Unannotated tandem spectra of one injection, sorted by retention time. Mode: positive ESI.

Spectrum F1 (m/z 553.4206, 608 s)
553.420 (100), 550.627 (54), 551.632 (24), 551.411 (11), 296.321 (9), 297.169 (4), 550.456 (3), 143.064 (3), 268.216 (3), 532.477 (3), 490.463 (3), 551.289 (3), 323.284 (3), 211.131 (2)

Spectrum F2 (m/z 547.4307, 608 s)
403.314 (100), 547.431 (88), 545.411 (87), 445.319 (33), 182.060 (24), 545.507 (22), 404.309 (21), 529.421 (18), 288.258 (18), 163.094 (15), 123.057 (13), 545.348 (13), 296.325 (12), 544.503 (12)

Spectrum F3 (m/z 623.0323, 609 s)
623.032 (100), 540.004 (83), 558.013 (25), 477.985 (22), 393.964 (16), 475.990 (14), 455.982 (13), 621.451 (11), 413.971 (10), 415.964 (10), 541.005 (8), 331.944 (8), 620.475 (7), 289.932 (6)

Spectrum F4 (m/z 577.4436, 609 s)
577.442 (100), 575.386 (13), 295.177 (9), 325.204 (8), 575.455 (7), 323.191 (3), 574.447 (2), 237.132 (2), 535.397 (2), 320.214 (1), 296.182 (1), 324.196 (1), 253.126 (1), 186.133 (1)

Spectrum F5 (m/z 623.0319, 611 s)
623.032 (100), 540.005 (90), 477.987 (31), 558.017 (25), 475.990 (17), 455.983 (17), 393.965 (12), 541.007 (9), 415.967 (9), 413.972 (9), 620.471 (9), 621.456 (8), 85.000 (8), 331.945 (7)

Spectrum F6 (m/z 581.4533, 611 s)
581.452 (100), 325.204 (83), 579.438 (50), 326.208 (20), 578.436 (10), 323.187 (8), 327.217 (6), 307.193 (4), 578.500 (3), 324.195 (3), 107.059 (3), 133.078 (3)

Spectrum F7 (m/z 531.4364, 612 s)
531.436 (100), 529.420 (26), 528.411 (4), 262.241 (2), 377.296 (1), 276.255 (1), 403.316 (1)

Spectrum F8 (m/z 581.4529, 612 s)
325.204 (100), 581.453 (84), 579.437 (51), 326.208 (25), 327.218 (10), 578.427 (9), 307.192 (8), 323.190 (6), 328.223 (3)

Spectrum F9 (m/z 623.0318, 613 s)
623.031 (100), 540.005 (86), 477.986 (29), 558.014 (27), 475.990 (17), 455.982 (14), 393.964 (13), 413.967 (10), 541.006 (9), 415.969 (9), 85.000 (8), 621.455 (8), 331.943 (8), 351.953 (7)

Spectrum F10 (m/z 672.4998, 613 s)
416.253 (100), 417.258 (25), 672.496 (23), 352.252 (20), 669.502 (8), 418.260 (7), 670.559 (6), 669.546 (6), 353.256 (5), 147.095 (4), 355.221 (4), 84.999 (3), 611.461 (3), 610.518 (3)

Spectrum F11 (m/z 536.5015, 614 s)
262.240 (100), 263.243 (25), 280.252 (19), 250.239 (8), 256.250 (5), 281.255 (4), 94.038 (3)

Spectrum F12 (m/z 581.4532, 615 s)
581.453 (100), 579.437 (58), 578.425 (44), 327.220 (42), 323.189 (31), 325.202 (20), 328.223 (8), 324.192 (7), 322.175 (5), 262.241 (5), 159.097 (3), 326.212 (3), 579.327 (3), 578.586 (3)

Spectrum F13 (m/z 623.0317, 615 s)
623.032 (100), 540.004 (84), 477.986 (32), 558.015 (23), 455.983 (17), 475.988 (16), 393.965 (16), 558.484 (15), 415.966 (12), 331.945 (8), 621.448 (8), 541.007 (8), 413.972 (7), 351.951 (7)

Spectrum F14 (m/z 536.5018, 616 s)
262.240 (100), 263.243 (20), 280.251 (17), 250.239 (8), 282.265 (4), 256.250 (3), 281.254 (3)

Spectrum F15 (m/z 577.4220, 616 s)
577.422 (100), 321.173 (11), 323.188 (4), 339.184 (3), 322.176 (2), 575.459 (1), 575.413 (1), 324.191 (1), 327.222 (1), 325.203 (1)

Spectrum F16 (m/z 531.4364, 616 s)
529.420 (100), 531.435 (71), 262.239 (28), 280.254 (8)

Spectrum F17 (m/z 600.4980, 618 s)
299.189 (100), 598.480 (86), 253.182 (68), 281.178 (68), 283.192 (52), 225.149 (48), 145.079 (44), 499.374 (42), 597.449 (40), 161.112 (36), 133.078 (34), 159.096 (34), 197.115 (30), 347.247 (28)

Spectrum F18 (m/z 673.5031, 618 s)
673.503 (100), 416.254 (100), 352.253 (75), 608.503 (56), 609.502 (22), 417.256 (21), 671.521 (14), 353.256 (13), 218.136 (9), 670.556 (8), 284.187 (6), 354.263 (6), 383.362 (5), 670.482 (5)

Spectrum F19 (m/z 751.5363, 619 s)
751.537 (100), 497.306 (17), 495.290 (6), 498.309 (5), 313.263 (2), 496.292 (2), 749.551 (2), 748.573 (1), 580.442 (1), 383.362 (1), 499.314 (1), 314.269 (1), 475.324 (1), 239.223 (1)

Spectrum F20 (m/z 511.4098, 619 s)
511.409 (100), 509.395 (10), 254.235 (6), 356.382 (4), 283.255 (4), 282.266 (3), 256.252 (3), 84.999 (3), 508.584 (3), 509.198 (2), 179.047 (2), 341.206 (2), 226.203 (2), 509.253 (1)

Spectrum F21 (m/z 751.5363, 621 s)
751.536 (100), 497.305 (18), 495.288 (7), 749.574 (6), 498.311 (6), 383.356 (3), 496.293 (3), 748.584 (3), 748.534 (3), 384.362 (2), 313.269 (2), 355.177 (2), 580.437 (2), 361.269 (2)

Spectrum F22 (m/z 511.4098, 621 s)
511.409 (100), 509.392 (17), 254.234 (9), 282.268 (5), 256.250 (5), 310.296 (3), 283.254 (3), 356.378 (3), 253.248 (2), 509.261 (2), 508.579 (2), 299.289 (2), 226.201 (2), 271.260 (2)

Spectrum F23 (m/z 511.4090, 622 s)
511.409 (100), 509.394 (9), 282.267 (8), 254.233 (6), 255.235 (5), 509.249 (5), 256.248 (5), 283.259 (4), 356.378 (2), 509.581 (2), 284.257 (2), 257.252 (2), 226.203 (2), 88.048 (2)

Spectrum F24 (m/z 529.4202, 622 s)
529.421 (100), 527.404 (4), 275.190 (2), 299.190 (2), 273.173 (2), 274.176 (2), 213.154 (1), 417.334 (1), 175.128 (1), 276.260 (1), 283.262 (1), 133.078 (1), 206.113 (1), 123.016 (1)

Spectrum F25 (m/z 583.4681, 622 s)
583.468 (100), 581.453 (54), 325.203 (16), 327.221 (11), 580.441 (10), 326.207 (6), 329.235 (4), 580.638 (4), 581.638 (3), 299.185 (2), 537.426 (2), 328.227 (2), 538.437 (2), 149.111 (2)

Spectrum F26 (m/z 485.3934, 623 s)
485.392 (100), 235.191 (17), 181.066 (11), 328.345 (9), 329.350 (8), 256.108 (5), 197.064 (4), 343.210 (4), 181.167 (4), 221.101 (4)

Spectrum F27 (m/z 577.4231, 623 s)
575.428 (100), 577.425 (59), 463.299 (17), 323.189 (17), 325.205 (11), 321.175 (9), 574.458 (6), 464.302 (5), 322.176 (4), 351.170 (4), 324.190 (4)

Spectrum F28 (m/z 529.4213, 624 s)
529.420 (100), 527.410 (4), 212.147 (2), 501.424 (2), 416.320 (1), 84.052 (1), 275.190 (1), 121.080 (1), 417.335 (1), 274.205 (1), 513.478 (1), 111.093 (1), 161.075 (1), 242.171 (1)

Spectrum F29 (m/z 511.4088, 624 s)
511.409 (100), 256.248 (15), 356.378 (6), 508.582 (5), 283.254 (4), 197.061 (4), 282.265 (4), 84.999 (3), 509.240 (3), 235.117 (3), 81.041 (3), 509.390 (3), 509.582 (2), 349.146 (2)

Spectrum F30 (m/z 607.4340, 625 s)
607.433 (100), 351.185 (23), 352.186 (7), 341.202 (3), 605.504 (2), 605.430 (2), 604.517 (2), 605.475 (1), 133.077 (1), 369.194 (1), 353.197 (1), 107.060 (1), 177.074 (1), 95.057 (1)

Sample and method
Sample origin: Sarcophyton glaucum
Instrument: maXis
Study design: Extracts of soft corals collected around an island in Indonesia were profiled by LC-MS/MS for molecular networking of diterpenoids such as cembranes. Samples are individual coral colonies plus reference samples, with no experimental intervention.
Sample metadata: material: soft coral, dried; method: C18 reverse phase, ESI positive, maXis; extract: dichloromethane-methanol (1:1); setting: marine, 5-30 m depth
Project: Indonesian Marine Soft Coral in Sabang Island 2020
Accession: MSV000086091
